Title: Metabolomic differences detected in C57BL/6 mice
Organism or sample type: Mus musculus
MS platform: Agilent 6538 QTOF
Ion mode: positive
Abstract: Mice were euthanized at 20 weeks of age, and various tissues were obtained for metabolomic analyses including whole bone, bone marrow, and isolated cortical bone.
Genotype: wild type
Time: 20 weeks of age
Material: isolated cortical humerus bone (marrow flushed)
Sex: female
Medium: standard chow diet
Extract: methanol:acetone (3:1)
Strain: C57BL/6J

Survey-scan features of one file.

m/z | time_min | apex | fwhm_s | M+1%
875.554 | 5.97 | 1.4e3 | 7 | -
822.626 | 5.99 | 9.7e3 | 7 | -
890.529 | 5.99 | 5.8e3 | 10 | 48
383.161 | 5.99 | 5.8e3 | 10 | 30
385.165 | 5.99 | 5.3e3 | 8 | -
836.031 | 5.99 | 5.3e3 | 5 | -
896.457 | 5.99 | 4.8e3 | 14 | 65
842.555 | 5.99 | 4.1e3 | 5 | -
864.634 | 5.99 | 3.5e3 | 10 | 40
948.488 | 5.99 | 3.3e3 | 12 | 61
960.436 | 5.99 | 2.9e3 | 8 | -
962.437 | 5.99 | 1.9e3 | 7 | -
849.040 | 5.99 | 1.9e3 | 5 | -
1245.329 | 5.99 | 1.7e3 | 5 | 89
151.121 | 5.99 | 1.7e3 | 5 | -
397.250 | 5.99 | 1.7e3 | 8 | -
579.528 | 5.99 | 1.5e3 | 15 | -
430.742 | 6.02 | 8.8e3 | 7 | 47
826.531 | 6.02 | 7.4e3 | 5 | -
431.746 | 6.02 | 6.7e3 | 8 | -
898.464 | 6.02 | 6.3e3 | 12 | 48
902.480 | 6.02 | 5.3e3 | 10 | 59
913.512 | 6.02 | 5.0e3 | 11 | -
944.465 | 6.02 | 4.5e3 | 10 | 59
361.163 | 6.02 | 3.6e3 | 8 | -
947.486 | 6.02 | 3.2e3 | 19 | -
866.651 | 6.02 | 3.0e3 | 11 | 50
872.699 | 6.02 | 3.0e3 | 8 | -
956.424 | 6.02 | 2.9e3 | 14 | -
854.681 | 6.02 | 2.8e3 | 8 | 79
870.682 | 6.02 | 2.8e3 | 8 | 57
868.668 | 6.02 | 2.7e3 | 7 | -
433.758 | 6.02 | 2.2e3 | 7 | -
1002.421 | 6.02 | 2.0e3 | 5 | -
862.501 | 6.04 | 6.7e3 | 8 | 63
802.531 | 6.04 | 6.7e3 | 7 | 56
852.670 | 6.04 | 4.5e3 | 10 | 50
359.163 | 6.04 | 3.0e3 | 8 | -
922.471 | 6.04 | 2.6e3 | 11 | 71
112.050 | 6.04 | 2.5e3 | 22 | -
451.160 | 6.04 | 2.4e3 | 15 | -
920.458 | 6.04 | 2.2e3 | 11 | 76
908.501 | 6.04 | 2.1e3 | 8 | -
958.427 | 6.04 | 2.1e3 | 14 | -
166.133 | 6.06 | 6.8e3 | 42 | -
844.666 | 6.06 | 3.7e3 | 8 | -
419.748 | 6.06 | 3.1e3 | 7 | 63
829.673 | 6.06 | 3.1e3 | 8 | -
366.177 | 6.06 | 2.5e3 | 12 | -
856.700 | 6.06 | 2.4e3 | 8 | -
893.544 | 6.06 | 2.4e3 | 7 | 73
573.299 | 6.06 | 2.3e3 | 8 | -
257.147 | 6.06 | 1.9e3 | 12 | -
144.137 | 6.06 | 1.9e3 | 11 | -
506.353 | 6.09 | 1.0e4 | 15 | 35
513.799 | 6.09 | 7.0e3 | 7 | 61
868.538 | 6.09 | 6.4e3 | 8 | 44
866.526 | 6.09 | 5.9e3 | 8 | -
527.815 | 6.09 | 5.0e3 | 5 | -
878.490 | 6.09 | 4.4e3 | 7 | -
823.554 | 6.09 | 4.2e3 | 10 | -
1009.567 | 6.09 | 3.5e3 | 8 | 52
880.499 | 6.09 | 3.3e3 | 8 | -
882.503 | 6.09 | 2.9e3 | 7 | 83
927.508 | 6.09 | 2.2e3 | 5 | -
936.446 | 6.09 | 1.8e3 | 5 | -
517.780 | 6.09 | 1.6e3 | 5 | -
504.336 | 6.11 | 7.4e3 | 10 | -
339.176 | 6.11 | 5.3e3 | 7 | -
867.531 | 6.11 | 5.3e3 | 8 | -
406.740 | 6.11 | 4.3e3 | 8 | -
865.521 | 6.11 | 3.5e3 | 5 | -
186.100 | 6.11 | 3.2e3 | 11 | -
407.751 | 6.13 | 1.0e4 | 10 | 46
776.635 | 6.13 | 9.5e3 | 8 | 51
139.104 | 6.13 | 7.4e3 | 78 | -
850.466 | 6.13 | 6.0e3 | 10 | 43
337.174 | 6.13 | 5.7e3 | 11 | -
335.159 | 6.13 | 4.2e3 | 8 | -
900.485 | 6.13 | 4.2e3 | 10 | 63
899.482 | 6.13 | 3.7e3 | 10 | -
855.475 | 6.13 | 3.0e3 | 5 | -
860.525 | 6.13 | 2.7e3 | 12 | -
400.758 | 6.13 | 2.6e3 | 15 | -
1519.135 | 6.13 | 2.4e3 | 5 | -
912.431 | 6.13 | 2.4e3 | 7 | -
476.307 | 6.13 | 2.1e3 | 12 | -
1192.318 | 6.13 | 1.6e3 | 7 | -
1173.323 | 6.13 | 1.6e3 | 7 | -
1494.132 | 6.15 | 6.1e3 | 5 | 78
775.027 | 6.15 | 4.5e3 | 8 | -
1492.117 | 6.15 | 4.3e3 | 5 | 81
770.049 | 6.15 | 3.9e3 | 5 | -
1516.114 | 6.15 | 2.9e3 | 5 | -
357.248 | 6.15 | 2.8e3 | 14 | -
740.545 | 6.15 | 2.8e3 | 12 | -
401.762 | 6.15 | 2.3e3 | 11 | -
1178.311 | 6.15 | 1.5e3 | 5 | -
755.536 | 6.18 | 8.4e3 | 14 | -
395.215 | 6.18 | 8.2e3 | 12 | -
